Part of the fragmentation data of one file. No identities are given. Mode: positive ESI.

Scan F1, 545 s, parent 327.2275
95.0868  107
95.0884  127
97.1038  93
104.0620  78
105.0703  219
109.1012  127
109.1028  154
111.1159  75
121.1058  93
185.0288  75
185.0331  85
247.2450  39
253.2496  147
267.1793  85
282.2514  75
291.2801  57
293.2522  56
309.2216  70
312.2273  42
327.2247  127
327.2275  317
327.2304  1000

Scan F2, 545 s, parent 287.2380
95.0868  500
95.0961  327
104.0652  342
107.0885  485
107.0902  334
109.1028  250
121.1023  235
128.0635  235
131.0892  232
133.1034  261
145.1035  316
149.1324  217
176.1528  283
185.1363  232
185.1578  217
203.1808  349
206.1628  228
227.1751  202
230.1070  261
269.2264  246
269.2316  276
287.2405  1000

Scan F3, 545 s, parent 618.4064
103.0761  403
118.0506  735
133.0870  1000
147.1034  508
177.1168  563
180.1094  483
186.1311  386
278.6945  412
298.7413  479
301.8659  449
323.1866  395
366.4449  416
372.2485  471
388.2529  420
404.1874  798
508.3250  538
559.8323  403
592.6534  479
603.1054  462
611.8884  403
613.3787  412
614.6395  492

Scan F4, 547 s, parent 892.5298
105.0703  464
105.0719  217
105.0735  825
117.0945  266
124.0820  278
131.0873  285
131.0892  281
133.0870  376
133.0888  1000
133.0943  251
134.0897  285
138.0974  251
165.1004  179
190.1126  449
568.0922  205
601.9069  316
857.6066  194
874.4971  179
890.5334  232
892.5246  213
892.5341  612
892.5388  791

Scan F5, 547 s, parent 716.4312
102.0694  405
103.0777  544
105.0719  532
133.0851  1000
133.0870  899
133.0888  713
133.0906  595
177.1126  603
208.1575  447
227.1608  418
266.1626  557
290.8676  426
317.6819  570
323.8915  430
440.7388  435
457.3137  515
471.0681  430
497.3402  595
508.3250  422
601.4998  435
716.4348  667
716.4391  426

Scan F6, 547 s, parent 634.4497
117.0928  144
119.0900  111
121.0675  232
121.0762  287
124.0837  273
147.0823  240
149.1324  276
177.1126  138
177.1147  164
247.2103  170
317.2539  123
589.0850  191
594.0816  152
611.0756  176
617.4203  120
617.4321  496
617.4361  238
619.4285  161
634.4442  868
634.4481  281
634.4521  610
634.4561  1000

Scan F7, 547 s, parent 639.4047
109.1028  266
163.1125  236
166.0948  205
168.1069  169
177.1147  263
345.2289  214
355.2334  97
381.2508  169
413.7457  329
525.3967  166
535.0137  121
542.4153  202
557.9644  145
586.9620  335
597.0279  166
603.4354  112
623.4190  115
637.4689  218
639.3974  432
639.4054  154
639.4094  909
639.4134  1000

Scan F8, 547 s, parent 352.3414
95.0884  301
97.1038  265
99.0616  325
99.0632  446
99.0648  522
101.0803  237
111.1192  361
127.0943  245
141.1147  301
157.1456  309
167.1801  309
175.1496  325
185.1729  458
255.2502  309
282.2700  249
311.3093  599
311.3148  1000
311.3204  285
311.3288  253
312.3166  410
313.3172  289
329.3262  534

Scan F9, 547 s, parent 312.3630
270.3139  13
312.3585  144
312.3613  244
312.3641  1000
312.3669  532

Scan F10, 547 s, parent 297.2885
97.0991  667
153.1265  312
170.1621  553
186.2216  681
254.2842  447
297.2900  1000
297.2927  716

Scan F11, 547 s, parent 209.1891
95.0483  368
97.0664  536
105.0719  505
109.0682  203
109.1028  265
111.0809  1000
123.1192  227
127.1121  309
153.1265  38

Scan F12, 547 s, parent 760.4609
103.0761  219
105.0671  224
105.0703  1000
105.0719  518
117.0928  222
133.0833  346
133.0870  240
133.0888  875
286.6918  219
293.8641  217
320.8755  283
323.2008  262
333.2235  217
344.7300  301
381.2508  222
435.9778  287
517.6594  226
712.7596  260
760.4590  568
760.4634  360
760.4677  921
760.4720  903

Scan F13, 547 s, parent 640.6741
101.0613  471
102.0662  274
102.0694  279
103.0793  369
109.0764  390
124.0820  302
129.0921  364
133.0888  1000
221.1421  388
284.8565  283
300.1989  310
300.2098  269
304.8881  276
323.2264  274
342.8460  291
414.4532  283
419.4676  307
423.2564  283
424.7662  295
448.9545  281
457.6956  267
480.3118  264

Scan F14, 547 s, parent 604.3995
102.0694  1000
103.0713  536
133.0888  825
146.0931  517
177.1147  938
206.1333  526
298.8697  479
301.1991  541
324.2244  502
327.8653  498
329.8771  564
333.7227  498
339.2215  555
351.2210  502
360.7408  635
367.0259  749
370.2359  602
397.9372  606
431.6595  488
496.2905  521
552.8697  550
599.3933  526

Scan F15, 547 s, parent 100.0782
100.0771  1000
100.0787  170
100.0803  195

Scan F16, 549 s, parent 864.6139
132.0771  195
133.0870  1000
133.0888  469
134.0897  224
169.1987  353
177.1126  300
465.2896  221
804.2848  86
847.5615  158
864.6088  271
864.6182  294
864.6228  300

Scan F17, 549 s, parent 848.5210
101.0597  235
102.0678  286
105.0703  628
105.0719  549
106.0770  175
133.0851  127
133.0870  184
133.0888  184
133.0906  219
133.1034  298
135.0852  327
135.0944  286
147.0861  165
177.1147  203
501.0439  146
602.4071  244
749.0844  105
779.4630  171
848.5095  282
848.5187  327
848.5233  1000
848.5325  159

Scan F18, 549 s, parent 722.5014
101.0613  451
102.0630  208
102.0694  216
103.0777  314
105.0768  307
124.0820  1000
133.0870  299
133.0888  284
165.1167  201
258.1390  205
426.2853  405
450.9020  443
451.2880  405
455.2984  239
500.3119  258
516.3336  95
707.3781  133
707.4370  189
722.5089  379

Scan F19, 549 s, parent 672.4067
109.0748  404
109.0781  1000
127.0427  544
133.0906  686
145.0901  408
211.1503  460
265.1632  451
319.2527  639
324.2215  460
333.9595  549
347.2373  418
377.2625  596
427.2810  634
431.2885  512
432.0305  479
440.2811  535
509.5407  544
513.0782  455
524.3613  408
539.3356  540
670.1881  413
670.5973  418

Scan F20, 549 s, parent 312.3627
312.3278  52
312.3613  400
312.3641  1000
312.3669  498
312.3697  234

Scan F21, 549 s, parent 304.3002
304.2234  29
304.2951  233
304.3006  729
304.3034  1000

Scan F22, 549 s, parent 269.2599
102.1301  905
186.2238  1000
186.2259  492
232.2165  1000

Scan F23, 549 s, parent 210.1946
95.0498  238
95.0853  191
96.0632  320
97.0633  371
108.0884  406
111.0793  215
111.0809  508
111.0843  234
111.0876  195
112.0842  461
123.0859  191
135.1182  281
135.1201  246
153.1284  633
210.1939  1000
210.1962  570

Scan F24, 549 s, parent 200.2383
116.1422  35
116.1439  241
116.1456  122
117.9614  13
200.2363  129
200.2385  737
200.2407  1000

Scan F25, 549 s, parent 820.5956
101.0645  43
117.0928  96
131.0747  74
133.0851  101
133.0888  517
134.0934  63
177.1168  175
191.1315  49
265.1658  62
412.2620  49
433.2697  66
451.9663  77
635.3918  57
636.3841  52
653.4312  71
670.2086  100
673.8627  69
770.2650  39
771.3311  41
820.5855  261
820.6036  1000

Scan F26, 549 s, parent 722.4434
99.0821  240
102.0614  256
102.0694  1000
109.0764  269
129.0939  333
133.0888  504
133.0906  425
177.1168  299
204.1393  299
257.1523  281
323.8859  262
330.2187  292
369.9958  253
373.8998  265
432.0240  247
467.2688  224
478.3294  233
481.7813  311
515.5905  226
555.0455  233
567.7720  233
660.4342  235

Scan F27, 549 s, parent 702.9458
99.0836  605
102.0694  942
103.0761  1000
131.0729  359
131.1109  341
279.1775  422
292.1626  547
299.8677  430
300.2153  502
308.8771  439
309.7109  359
313.2193  529
355.7042  386
372.2546  386
376.2533  341
400.1848  552
410.2591  466
419.0826  547
439.0286  386
458.7815  430
491.3356  359
500.4958  466

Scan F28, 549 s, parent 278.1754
95.0498  281
113.0953  249
120.0490  418
122.0764  339
123.0456  259
131.0892  296
132.0444  534
157.1020  455
159.0850  423
166.0541  360
191.1468  275
196.8562  397
219.1351  354
222.0996  265
222.1113  831
222.1137  540
222.1184  1000
223.1181  397
233.2290  556
235.1734  646
241.1629  270
249.2269  312

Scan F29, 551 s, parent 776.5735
102.0710  75
115.0769  58
131.0711  72
131.0765  79
133.0851  208
133.0870  311
133.0888  478
133.0906  172
133.0924  69
133.0961  79
134.0934  68
169.0857  56
177.1147  65
177.1168  82
591.3616  214
591.3654  115
591.3693  146
776.5670  328
776.5714  455
776.5758  1000
776.5802  717
776.5847  382

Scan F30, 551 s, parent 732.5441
97.0679  30
109.1045  32
117.0928  49
125.0609  30
131.0711  47
131.0729  39
133.0851  73
133.0870  241
133.0888  403
133.0906  290
134.0915  43
134.0934  53
235.1613  43
459.2859  31
547.3324  42
547.3361  75
547.3398  70
547.3434  55
732.5382  158
732.5425  369
732.5468  1000
732.5511  766

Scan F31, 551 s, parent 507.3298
97.0306  164
98.0341  87
104.9650  70
105.0719  111
115.9550  124
135.1164  67
142.0643  78
143.0719  85
257.0687  80
309.0966  74
369.1877  111
369.1998  106
427.1700  76
429.1187  63
429.3250  94
429.3283  100
442.1964  91
449.1086  69
471.2637  83
507.3279  1000
507.3315  461
507.3350  308

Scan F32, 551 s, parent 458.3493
99.0475  129
105.0703  133
118.0747  174
121.0640  410
133.0888  180
139.0760  182
146.1122  151
178.1151  146
247.2103  176
294.1784  166
307.1604  131
315.1773  178
315.1801  141
315.1829  1000
315.1885  252
317.1892  151
379.2817  188
441.3196  305
441.3229  307
441.3262  335
442.3260  396
442.3327  137

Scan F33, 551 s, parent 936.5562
105.0703  1000
105.0719  367
120.0923  393
129.0723  383
147.0842  393
147.1015  138
175.0994  316
397.2471  51
792.8483  260
917.5828  112
919.5417  199
936.5642  505
936.5691  301

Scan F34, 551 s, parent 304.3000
212.2355  132
304.2979  144
304.3006  594
304.3034  1000

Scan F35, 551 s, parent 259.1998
105.0719  965
111.1176  812
116.0639  1000
131.0892  659
133.0651  753
142.1227  694
143.0833  635
163.1165  894
171.0352  659
185.1363  647
198.1643  694
218.1163  577
243.1769  789

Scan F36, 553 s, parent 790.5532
103.0376  133
103.0392  379
103.0408  1000
103.0424  187
133.0851  517
133.0870  487
133.0888  269
133.0906  121
147.0689  169
157.0882  158
175.0973  100
324.2073  110
504.1934  104
605.3312  110
605.3390  129
625.0062  125
642.4099  104
722.1352  158
790.5495  142
790.5540  456
790.5584  319
790.5629  408

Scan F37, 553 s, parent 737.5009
101.0597  340
101.0629  174
109.0797  415
127.0783  328
133.0851  444
175.0973  340
253.1615  332
311.2925  315
321.2124  232
329.2087  535
373.2614  203
511.3830  257
552.3124  137
631.3869  232
641.4890  274
658.5106  232
658.5147  340
721.4559  228
735.4195  336
737.4951  427
737.4995  618
737.5037  1000

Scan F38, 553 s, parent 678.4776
99.0821  96
113.1339  78
121.0658  68
133.0851  77
133.0888  98
133.0924  96
247.2103  80
277.1823  132
333.2206  92
478.2292  69
493.0641  74
554.1151  66
598.4574  71
600.4655  719
600.4694  1000
600.4732  423
600.4849  152
601.4688  95
601.4727  105
609.3151  67
661.4458  69
661.4579  119

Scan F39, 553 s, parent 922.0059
96.9216  128
433.9410  43
817.0403  93
848.4037  132
859.5792  75
898.3031  22
909.3250  99
922.0064  1000
922.0160  597

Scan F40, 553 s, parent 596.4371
101.0597  512
101.0613  1000
101.0629  153
102.0630  57
102.0646  88
166.0887  43
173.1185  558
173.1206  442
174.1221  52
174.1242  33
174.1263  44
177.1168  45
200.1088  39
245.1771  86
326.2107  58
517.3646  31
517.3682  31
579.4098  46
579.4136  78
579.4174  86
596.4412  89
596.4450  39

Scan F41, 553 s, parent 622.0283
123.9975  103
167.0697  98
186.9663  16
355.2334  137
378.7772  46
378.8387  63
378.9279  104
380.7388  116
515.5367  29
525.5162  38
548.6382  108
577.7411  34
584.6710  66
609.2957  215
622.0191  227
622.0231  1000
622.0270  774
622.0309  353
622.0349  771

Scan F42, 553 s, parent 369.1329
103.0536  65
127.0551  62
152.0665  49
153.0717  179
153.0737  46
153.0776  80
154.0744  67
174.0200  55
229.1013  52
246.7930  40
327.0760  337
327.0789  507
327.0818  1000
327.0846  238
328.0800  167
328.0828  107
328.0857  61
328.0914  31
329.7652  63
369.1300  261

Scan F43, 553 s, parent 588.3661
102.0678  490
102.0694  462
103.0777  528
109.0731  528
109.0764  816
124.0767  656
124.0802  665
129.0939  490
133.0888  1000
248.1653  495
282.8411  505
283.8253  660
292.1870  566
293.9291  590
306.1918  523
308.8827  509
339.8737  509
345.8929  613
405.2429  542
410.2559  472
416.2470  627
494.8095  462

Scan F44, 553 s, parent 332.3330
332.3241  351
332.3270  283
332.3299  1000
332.3327  325
332.3356  320
332.3385  160

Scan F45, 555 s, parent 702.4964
103.0392  494
103.0408  556
133.0870  136
335.2285  109
411.2263  97
602.3411  117
605.4167  419
605.4206  506
605.4245  1000
605.4284  487
605.4323  483
605.4362  152
606.4203  120
606.4281  143
606.4320  137
606.4398  87
670.3845  88
702.4901  103
702.4943  246
702.4985  214
702.5027  132
702.5069  87

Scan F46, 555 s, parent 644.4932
133.0870  451
133.1453  14
177.1126  118
265.1709  63
370.1295  29
459.2826  440
459.2893  147
459.3334  40
460.2856  171
461.2896  87
565.1544  12
627.4818  90
628.4678  63
644.4943  1000

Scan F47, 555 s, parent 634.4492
96.0555  400
113.1339  400
125.0043  416
131.0711  672
133.1052  496
144.0812  576
147.0823  472
199.1331  608
222.9671  472
335.2632  712
418.1449  424
446.2899  456
539.4089  464
545.2825  568
554.0556  496
556.4425  432
556.4462  1000
557.4494  928
615.4508  472
617.4439  648
634.4402  432
634.4521  680

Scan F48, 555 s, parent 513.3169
98.9861  90
133.0870  185
133.0906  206
177.1084  151
177.1126  124
230.1238  99
239.1547  175
279.1485  95
283.1734  162
293.1629  85
309.1911  243
327.1989  379
327.2018  788
327.2047  1000
328.2059  94
328.2116  94
382.1894  124
392.1924  116
433.1415  121
495.2701  80
495.3827  104
495.3862  177

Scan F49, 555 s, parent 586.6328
133.0851  1000
133.0870  665
270.8260  411
273.1716  545
279.1801  450
279.8591  550
285.8389  402
306.8669  459
309.8833  555
313.1913  727
347.2049  607
351.7336  459
367.7286  583
371.2217  431
381.2323  583
396.2399  421
416.2567  435
416.2728  555
434.9654  507
441.7546  402
456.7022  641
490.9924  593

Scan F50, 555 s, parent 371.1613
227.0965  1000
227.1299  839
335.2632  531
338.2733  766
371.1609  926

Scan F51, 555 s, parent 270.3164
184.2108  11
185.1664  5
186.2216  19
186.2238  16
270.3165  235
270.3191  1000

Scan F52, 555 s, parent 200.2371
116.1405  40
116.1439  73
116.1456  224
117.0005  24
117.1509  33
200.2385  702
200.2407  1000

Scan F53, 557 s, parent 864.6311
113.1339  313
133.0870  1000
169.1967  327
177.1126  280
583.4297  62
737.2205  47
864.6228  635
864.6367  716

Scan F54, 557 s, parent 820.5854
99.1167  438
117.0928  859
131.0711  396
133.0870  504
332.2233  1000
375.7446  570
803.2275  413
803.5723  297
820.5900  512
820.5945  430

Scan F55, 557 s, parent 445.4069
95.0899  25
97.0648  77
97.0664  60
97.0679  28
107.0853  29
109.1045  22
111.0793  40
125.0945  43
125.0962  41
125.0980  85
135.1164  26
135.1201  32
153.1265  23
153.1304  22
223.2055  408
223.2078  1000
223.2102  458
223.2125  183
224.2100  120
224.2123  160
224.2147  135
225.2168  26

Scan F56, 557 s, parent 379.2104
100.0787  70
195.0114  52
223.0096  82
251.1340  88
339.2186  68
339.3059  77
340.1418  35
379.2079  385
379.2109  451
379.2140  1000

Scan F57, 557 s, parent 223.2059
95.0868  38
95.0884  33
97.0648  79
97.0664  72
97.0679  21
97.1006  19
105.0735  18
107.0869  33
109.1012  28
109.1028  26
111.0826  48
121.1023  18
125.0962  21
149.1362  17
153.1265  20
153.1284  36
167.1433  19
167.1453  28
167.1474  23
205.1973  18
223.2055  141
223.2078  1000

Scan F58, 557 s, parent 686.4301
102.0694  328
102.0710  391
103.0761  283
107.0722  285
133.0851  389
133.0870  789
133.0888  1000
133.0906  429
134.0915  465
259.1811  326
350.2148  306
358.7447  290
368.7748  288
380.7265  290
391.2635  294
397.2723  292
468.8038  303
494.3140  317
499.5947  292
682.1788  292
684.4301  582
684.6450  281

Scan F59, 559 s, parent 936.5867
105.0687  1000
105.0703  580
105.1157  47
131.0711  297
133.0870  490
133.0906  226
177.1147  302
796.4789  52
839.5800  137
841.5225  184
884.5168  137
936.5739  222
936.5787  316
936.5836  425
936.5884  146

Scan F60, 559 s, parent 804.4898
102.0694  250
105.0703  1000
105.0719  385
105.0735  811
111.0476  311
129.0939  481
131.0892  378
133.0870  263
133.0888  904
133.0906  253
147.0823  269
147.0861  301
149.0976  295
225.1314  244
426.2820  247
457.3069  256
508.2930  237
615.7566  279
721.6978  285
804.4820  539
804.4909  414
804.4954  353

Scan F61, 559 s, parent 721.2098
101.0660  495
103.0713  490
103.0970  465
124.0855  455
131.0711  419
133.0870  899
133.0906  712
134.0915  667
156.0757  460
243.1227  460
262.1815  480
309.1827  419
324.2215  879
333.9017  455
364.2399  651
400.7635  1000
417.2923  495
437.7614  702
513.3324  525
552.8400  424
573.3699  470
573.3775  455

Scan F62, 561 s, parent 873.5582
99.1198  275
105.0703  492
113.1339  233
115.0752  213
117.0928  417
117.0945  246
133.0870  180
133.0888  1000
133.0906  229
134.0897  364
177.1189  200
200.1379  259
221.1468  203
776.5714  626
776.5802  613
776.5847  364
776.9282  207
777.5758  239
777.5802  256
777.5846  357
778.5852  197
857.5372  180

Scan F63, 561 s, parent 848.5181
105.0703  241
105.0719  1000
105.0735  702
106.0738  225
124.0837  267
131.0693  260
131.0892  257
131.0910  260
133.0870  721
133.0888  273
135.0889  270
176.1045  263
313.2221  352
338.2239  327
356.9033  225
369.2514  241
484.6541  371
846.5221  289
848.5095  229
848.5141  568
848.5187  244
848.5233  619

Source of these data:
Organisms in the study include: Penicillium atramentosum, Vibrio cholerae O1 biovar El Tor
Mass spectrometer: timsTOF fleX
Preparation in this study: LC-TIMS-MS/MS and MALDI-TIMS-qTOF imaging on a timsTOF fleX; samples at 1 mg/mL in methanol.
Method: timsTOF fleX
Data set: TIMSCONVERT Raw Data LC-TIMS-MS/MS MALDI-TIMS-qTOF-DD MAALDI-TIMS-qTOF-IMS
